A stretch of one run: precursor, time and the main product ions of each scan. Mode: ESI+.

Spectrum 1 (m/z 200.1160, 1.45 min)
peak_mz <- c(82.053, 83.061, 93.046, 95.062, 95.085, 110.071, 111.073, 122.073, 126.090, 156.078, 164.086)
RelativeIntensity <- c(7, 10, 8, 8, 5, 100, 5, 5, 6, 19, 7)

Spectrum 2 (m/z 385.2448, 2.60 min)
peak_mz <- c(70.067, 110.073, 169.134, 170.139, 185.162, 189.123, 197.127)
RelativeIntensity <- c(20, 5, 100, 7, 13, 9, 33)

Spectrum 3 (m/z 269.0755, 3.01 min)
peak_mz <- c(98.019, 103.055, 105.071, 107.025, 108.032, 112.018, 116.031, 121.023, 121.064, 130.028, 131.049, 141.045, 159.011, 164.049, 177.022, 195.033, 223.026, 241.038)
RelativeIntensity <- c(32, 28, 24, 100, 12, 11, 33, 67, 13, 59, 11, 8, 20, 9, 58, 43, 9, 12)

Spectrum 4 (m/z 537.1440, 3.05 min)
peak_mz <- c(159.011, 177.023, 178.025, 195.032, 205.017, 223.028, 224.030, 232.033, 241.038, 242.042, 288.048, 325.074, 353.069, 354.075, 371.080, 372.084, 389.089, 390.093)
RelativeIntensity <- c(15, 78, 8, 82, 41, 95, 11, 9, 100, 9, 13, 40, 67, 12, 82, 16, 27, 8)

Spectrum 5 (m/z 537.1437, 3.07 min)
peak_mz <- c(159.013, 177.021, 195.032, 205.018, 214.021, 223.028, 224.030, 232.032, 241.038, 242.041, 288.048, 325.075, 326.080, 353.071, 354.075, 371.082, 372.083, 389.091)
RelativeIntensity <- c(10, 69, 66, 36, 8, 93, 8, 9, 100, 7, 16, 38, 7, 62, 13, 73, 15, 33)

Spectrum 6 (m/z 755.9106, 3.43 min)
peak_mz <- c(270.146, 301.674, 350.201, 367.199, 368.199, 398.728, 399.232, 464.251, 465.256, 475.763, 476.265, 524.290, 524.792, 561.304, 572.815, 573.321, 621.341, 755.909)
RelativeIntensity <- c(30, 23, 31, 100, 20, 40, 20, 72, 25, 45, 35, 45, 24, 48, 58, 28, 26, 95)

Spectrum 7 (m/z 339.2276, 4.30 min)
peak_mz <- c(114.066, 137.046, 152.057, 168.138, 198.149, 198.186, 207.152, 210.145, 237.162, 260.202, 276.195, 280.204, 290.188, 291.192, 308.197, 309.199, 321.219, 339.229)
RelativeIntensity <- c(10, 5, 3, 4, 4, 4, 4, 4, 4, 3, 4, 4, 27, 7, 100, 18, 11, 22)

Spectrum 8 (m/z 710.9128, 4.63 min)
peak_mz <- c(365.189, 367.212, 368.147, 369.152, 369.226, 370.164)
RelativeIntensity <- c(8, 13, 100, 18, 7, 7)

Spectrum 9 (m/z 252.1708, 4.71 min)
peak_mz <- c(114.066, 115.068, 126.127, 139.115, 145.030, 209.201, 210.159, 224.180, 252.170)
RelativeIntensity <- c(100, 6, 19, 7, 3, 6, 4, 4, 38)

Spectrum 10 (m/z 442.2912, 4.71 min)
peak_mz <- c(114.066, 132.076, 137.047, 139.111, 193.123, 211.132, 250.155, 291.196, 293.209, 422.266, 423.267, 424.275, 440.277, 442.289)
RelativeIntensity <- c(100, 18, 6, 9, 17, 3, 10, 4, 3, 34, 9, 4, 88, 11)

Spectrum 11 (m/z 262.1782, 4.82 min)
peak_mz <- c(110.072, 112.077, 117.034, 137.044, 145.028, 146.031, 149.060, 156.078, 163.041, 177.055, 178.057)
RelativeIntensity <- c(8, 3, 18, 4, 85, 9, 16, 5, 4, 100, 6)

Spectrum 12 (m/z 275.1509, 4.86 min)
peak_mz <- c(91.055, 93.067, 110.066, 115.055, 123.045, 133.064, 137.045, 138.047, 143.050, 147.045, 151.106, 152.107, 161.061, 164.106, 171.044, 189.054, 190.056, 203.069)
RelativeIntensity <- c(10, 5, 5, 13, 14, 11, 100, 13, 11, 21, 7, 5, 23, 5, 15, 50, 7, 12)

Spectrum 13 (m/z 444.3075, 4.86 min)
peak_mz <- c(90.055, 114.065, 129.064, 132.076, 133.079, 136.063, 137.045, 211.133, 423.270, 424.276, 429.250, 430.254, 441.280, 442.286, 444.306)
RelativeIntensity <- c(8, 14, 4, 100, 5, 3, 17, 6, 6, 4, 34, 4, 12, 7, 14)

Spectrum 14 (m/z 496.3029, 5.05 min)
peak_mz <- c(95.050, 114.066, 137.045, 151.111, 152.057, 152.114, 163.109, 177.127, 223.133, 252.172, 275.202, 293.211, 294.215, 312.197, 406.274, 480.310, 481.312, 496.302)
RelativeIntensity <- c(5, 84, 10, 33, 6, 5, 5, 5, 22, 5, 16, 100, 27, 4, 4, 17, 4, 7)

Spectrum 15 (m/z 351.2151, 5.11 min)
peak_mz <- c(105.072, 109.072, 121.074, 137.045, 147.081, 149.136, 222.148, 252.171, 281.224, 289.165, 306.201, 332.229, 333.207, 333.253, 334.248, 335.272, 349.202, 351.216)
RelativeIntensity <- c(8, 6, 5, 12, 5, 5, 5, 15, 10, 5, 7, 6, 6, 24, 8, 5, 24, 100)

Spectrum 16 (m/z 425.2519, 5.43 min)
peak_mz <- c(113.021, 114.066, 132.077, 277.217, 295.228, 317.210, 333.175, 334.174, 335.220, 336.225, 351.185, 352.188, 369.196, 370.197, 425.252)
RelativeIntensity <- c(5, 10, 5, 5, 5, 10, 7, 3, 100, 18, 33, 10, 28, 6, 96)

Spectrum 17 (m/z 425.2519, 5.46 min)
peak_mz <- c(114.066, 317.208, 333.177, 335.219, 336.223, 337.224, 351.186, 352.186, 369.194, 370.199, 425.252)
RelativeIntensity <- c(8, 12, 9, 100, 20, 3, 23, 7, 25, 7, 62)

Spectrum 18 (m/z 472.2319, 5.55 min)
peak_mz <- c(132.079, 132.102, 137.045, 382.200, 383.202, 384.204, 452.312, 469.241, 470.249, 470.324, 472.236)
RelativeIntensity <- c(4, 3, 12, 100, 25, 4, 3, 15, 6, 4, 11)

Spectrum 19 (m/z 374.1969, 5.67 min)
peak_mz <- c(93.033, 112.076, 123.043, 135.044, 149.024, 151.039, 152.043, 179.070, 180.074)
RelativeIntensity <- c(5, 5, 16, 3, 4, 100, 8, 89, 8)

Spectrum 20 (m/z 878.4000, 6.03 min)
peak_mz <- c(308.126, 309.130, 326.137, 447.687, 456.691, 457.193, 590.254, 590.756, 593.263)
RelativeIntensity <- c(100, 19, 12, 4, 12, 7, 6, 5, 4)

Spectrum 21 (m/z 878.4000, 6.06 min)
peak_mz <- c(308.126, 309.130, 326.137, 456.691, 593.263)
RelativeIntensity <- c(100, 18, 11, 5, 3)

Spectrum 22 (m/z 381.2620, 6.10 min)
peak_mz <- c(95.049, 97.101, 114.067, 190.120, 229.079, 286.142, 295.115, 295.152, 305.288, 306.298, 335.218, 346.232, 364.256, 379.244, 381.260)
RelativeIntensity <- c(4, 6, 7, 6, 4, 5, 4, 13, 4, 4, 5, 7, 4, 4, 100)

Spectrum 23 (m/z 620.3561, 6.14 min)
peak_mz <- c(286.143, 287.148, 308.126, 333.204, 334.206, 335.220, 336.223, 337.106, 393.971, 413.979, 415.971, 455.987, 475.993, 477.990, 540.006, 541.010, 558.016)
RelativeIntensity <- c(10, 6, 3, 29, 6, 100, 21, 4, 5, 3, 3, 4, 4, 10, 27, 3, 11)

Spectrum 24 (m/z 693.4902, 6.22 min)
peak_mz <- c(333.205, 335.220, 336.223, 381.262, 382.265, 383.269)
RelativeIntensity <- c(6, 72, 16, 100, 23, 3)

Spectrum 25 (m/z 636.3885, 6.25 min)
peak_mz <- c(324.158, 325.161, 333.204, 335.220, 336.223, 337.107)
RelativeIntensity <- c(31, 6, 6, 100, 22, 4)

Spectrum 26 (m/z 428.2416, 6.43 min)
peak_mz <- c(114.066, 135.042, 184.075, 382.195, 383.190, 384.210, 414.267, 428.241)
RelativeIntensity <- c(3, 11, 6, 13, 3, 3, 4, 100)

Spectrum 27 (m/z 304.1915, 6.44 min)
peak_mz <- c(88.076, 102.092, 135.045, 175.035, 258.284, 284.292, 302.306)
RelativeIntensity <- c(5, 6, 19, 5, 5, 16, 100)

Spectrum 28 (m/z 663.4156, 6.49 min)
peak_mz <- c(229.075, 231.090, 247.086, 269.106, 273.100, 285.102, 287.117, 314.176, 335.218, 336.160, 349.197, 351.185, 352.188, 369.195, 370.198, 387.206, 388.210, 663.415)
RelativeIntensity <- c(11, 6, 17, 16, 8, 8, 15, 4, 9, 6, 6, 34, 6, 100, 20, 24, 7, 26)

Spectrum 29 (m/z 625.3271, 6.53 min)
peak_mz <- c(112.076, 169.065, 197.060, 199.075, 227.071, 228.074, 312.160, 313.163, 314.171, 622.029)
RelativeIntensity <- c(10, 5, 3, 5, 50, 8, 100, 20, 5, 9)

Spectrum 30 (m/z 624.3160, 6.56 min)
peak_mz <- c(112.076, 169.065, 197.060, 199.075, 227.070, 228.074, 312.160, 313.163, 477.990, 540.007, 622.029)
RelativeIntensity <- c(11, 6, 4, 6, 51, 8, 100, 20, 3, 8, 84)

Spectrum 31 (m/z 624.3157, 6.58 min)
peak_mz <- c(112.076, 169.065, 197.060, 199.076, 227.070, 228.074, 312.160, 313.163, 540.007, 622.029)
RelativeIntensity <- c(10, 6, 3, 6, 55, 8, 100, 21, 3, 31)

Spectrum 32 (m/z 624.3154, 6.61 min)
peak_mz <- c(112.075, 164.107, 169.065, 197.060, 199.076, 227.070, 228.074, 312.160, 313.163, 540.006, 622.029)
RelativeIntensity <- c(20, 4, 6, 4, 7, 56, 8, 100, 21, 4, 39)

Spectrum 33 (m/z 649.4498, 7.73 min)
peak_mz <- c(133.086, 184.073, 196.111, 317.176, 322.229, 335.221, 336.150, 336.229, 345.239, 346.270, 347.236, 347.733, 348.235, 349.234, 363.252, 646.304, 647.448, 649.450)
RelativeIntensity <- c(3, 4, 3, 2, 2, 2, 2, 2, 4, 2, 11, 4, 2, 2, 2, 2, 6, 100)

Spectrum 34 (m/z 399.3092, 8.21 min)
peak_mz <- c(175.017, 184.070, 231.081, 313.203, 321.209, 331.214, 339.221, 357.235, 399.309)
RelativeIntensity <- c(35, 5, 19, 4, 8, 7, 9, 9, 100)

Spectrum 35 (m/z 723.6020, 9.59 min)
peak_mz <- c(184.075, 361.280, 579.524, 580.527, 723.599)
RelativeIntensity <- c(4, 2, 1, 1, 100)

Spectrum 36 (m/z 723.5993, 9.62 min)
peak_mz <- c(184.073, 279.274, 361.273, 579.540, 723.602)
RelativeIntensity <- c(17, 4, 6, 8, 100)

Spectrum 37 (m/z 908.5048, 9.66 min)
peak_mz <- c(184.073, 283.018, 284.002, 284.998, 303.984, 305.981, 306.982, 307.981, 603.531, 605.562, 629.552, 630.552, 906.521, 908.505)
RelativeIntensity <- c(11, 25, 4, 3, 7, 100, 16, 4, 4, 3, 9, 4, 3, 55)

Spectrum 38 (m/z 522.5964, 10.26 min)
peak_mz <- c(184.074, 520.582, 522.598)
RelativeIntensity <- c(14, 6, 100)

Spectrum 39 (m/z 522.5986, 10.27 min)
peak_mz <- c(184.073, 381.334, 520.582, 522.598)
RelativeIntensity <- c(18, 5, 9, 100)

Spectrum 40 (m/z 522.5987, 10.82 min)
peak_mz <- c(184.074, 190.901, 270.318, 520.577, 522.598)
RelativeIntensity <- c(8, 9, 4, 5, 100)

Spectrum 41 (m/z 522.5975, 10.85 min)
peak_mz <- c(184.071, 190.902, 381.339, 520.576, 522.598)
RelativeIntensity <- c(5, 17, 4, 4, 100)

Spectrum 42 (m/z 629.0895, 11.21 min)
peak_mz <- c(389.254, 447.287, 629.091)
RelativeIntensity <- c(5, 6, 100)

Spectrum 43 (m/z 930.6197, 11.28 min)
peak_mz <- c(87.041, 99.083, 117.092, 200.125, 417.246, 475.293, 533.334, 649.418, 707.451, 765.501, 823.546, 928.138, 928.637, 930.618)
RelativeIntensity <- c(3, 4, 3, 5, 6, 5, 3, 5, 4, 5, 4, 4, 8, 100)

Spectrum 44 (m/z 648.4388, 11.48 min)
peak_mz <- c(337.105, 438.295, 452.292, 505.335, 510.318, 563.377, 591.385, 632.083, 632.424, 648.438)
RelativeIntensity <- c(10, 4, 7, 4, 4, 5, 4, 7, 4, 100)

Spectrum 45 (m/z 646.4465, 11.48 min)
peak_mz <- c(447.290, 533.327, 563.375, 613.407)
RelativeIntensity <- c(98, 76, 100, 81)

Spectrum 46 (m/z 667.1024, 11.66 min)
peak_mz <- c(87.045, 423.266, 438.284, 475.288, 533.327, 649.415, 650.415, 651.420, 651.765, 667.107)
RelativeIntensity <- c(6, 8, 6, 5, 5, 8, 4, 4, 9, 100)

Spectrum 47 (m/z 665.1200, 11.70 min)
peak_mz <- c(176.064, 438.280, 467.306, 481.298, 563.375, 651.439)
RelativeIntensity <- c(53, 48, 77, 61, 61, 100)

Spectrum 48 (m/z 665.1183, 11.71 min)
peak_mz <- c(117.089, 409.267, 438.285, 496.335, 621.413, 651.433, 651.769, 652.094, 662.744)
RelativeIntensity <- c(54, 51, 53, 100, 60, 71, 50, 69, 61)

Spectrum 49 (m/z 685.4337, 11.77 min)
peak_mz <- c(683.453, 685.433)
RelativeIntensity <- c(4, 100)

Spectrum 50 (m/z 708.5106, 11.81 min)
peak_mz <- c(439.199, 495.265, 496.273, 497.275, 551.328, 552.333, 607.392, 608.397, 609.406, 663.455, 664.458, 665.467, 705.465, 706.122, 708.509)
RelativeIntensity <- c(15, 62, 25, 6, 79, 28, 100, 41, 10, 88, 38, 11, 10, 6, 11)

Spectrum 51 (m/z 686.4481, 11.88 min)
peak_mz <- c(394.243, 423.268, 452.274, 670.780, 671.111, 684.434, 686.450)
RelativeIntensity <- c(3, 5, 3, 8, 4, 6, 100)

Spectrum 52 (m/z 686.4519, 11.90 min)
peak_mz <- c(157.119, 417.245, 452.288, 475.295, 533.335, 670.789, 671.126, 671.453, 683.434, 686.451)
RelativeIntensity <- c(3, 4, 4, 3, 4, 6, 6, 4, 4, 100)

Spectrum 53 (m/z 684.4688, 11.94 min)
peak_mz <- c(409.266, 423.767, 452.288, 475.289, 533.328, 568.869, 671.119)
RelativeIntensity <- c(62, 76, 64, 100, 97, 65, 99)

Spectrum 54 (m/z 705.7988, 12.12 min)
peak_mz <- c(423.769, 452.288, 481.286, 533.325, 690.121, 690.798, 705.797)
RelativeIntensity <- c(4, 10, 5, 5, 5, 5, 100)

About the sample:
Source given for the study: food metagenome
Instrument: maXis
Study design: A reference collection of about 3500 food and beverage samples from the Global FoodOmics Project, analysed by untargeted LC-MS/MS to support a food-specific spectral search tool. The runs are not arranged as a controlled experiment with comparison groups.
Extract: ethanol
Material: food and beverage
Method: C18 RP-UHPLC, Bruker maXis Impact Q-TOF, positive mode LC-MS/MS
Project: Global Foodomics dataset 3500
MassIVE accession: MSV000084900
